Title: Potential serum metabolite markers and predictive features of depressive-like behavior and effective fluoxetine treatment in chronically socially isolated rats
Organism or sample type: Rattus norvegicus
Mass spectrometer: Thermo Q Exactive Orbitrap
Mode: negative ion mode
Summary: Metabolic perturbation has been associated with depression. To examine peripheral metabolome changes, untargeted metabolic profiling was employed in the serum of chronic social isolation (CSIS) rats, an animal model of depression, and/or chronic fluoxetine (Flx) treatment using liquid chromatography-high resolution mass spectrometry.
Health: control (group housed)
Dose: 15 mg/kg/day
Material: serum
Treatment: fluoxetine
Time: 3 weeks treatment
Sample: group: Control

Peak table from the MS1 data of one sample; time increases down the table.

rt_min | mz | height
22.30 | 338.8582 | 1.7e4
22.30 | 148.9400 | 1.7e4
22.30 | 77.0157 | 1.5e4
22.30 | 150.9173 | 1.3e4
22.30 | 236.9553 | 1.1e4
22.30 | 336.8796 | 8.6e3
22.30 | 150.9354 | 8.5e3
22.35 | 190.9503 | 3.3e4
22.35 | 89.9264 | 1.1e4
22.35 | 258.9367 | 1.1e4
22.35 | 234.9757 | 9.3e3
22.41 | 188.0571 | 1.1e4
22.46 | 160.8429 | 4.2e5
22.46 | 112.9909 | 1.4e4
22.52 | 89.0480 | 5.3e4
22.52 | 77.0156 | 1.4e4
22.63 | 120.9024 | 6.5e4
22.63 | 193.9272 | 1.7e4
22.63 | 149.0254 | 1.6e4
22.68 | 216.8944 | 5.0e4
22.68 | 149.9378 | 9.6e3
22.68 | 254.8057 | 9.4e3
22.68 | 252.8086 | 8.3e3
22.74 | 89.0223 | 2.7e5
22.74 | 218.8916 | 9.6e3
22.74 | 185.0826 | 9.0e3
22.79 | 131.0725 | 9.4e4
22.79 | 72.9932 | 3.4e4
22.79 | 126.0208 | 2.8e4
22.79 | 125.8743 | 1.7e4
22.79 | 268.9348 | 1.3e4
22.79 | 142.9651 | 9.9e3
22.79 | 173.1189 | 9.5e3
22.79 | 186.8983 | 8.7e3
22.85 | 61.9882 | 5.1e5
22.85 | 75.0089 | 3.7e5
22.85 | 102.9498 | 3.7e5
22.85 | 178.9212 | 2.3e5
22.85 | 188.9338 | 2.2e5
22.85 | 126.8822 | 1.7e5
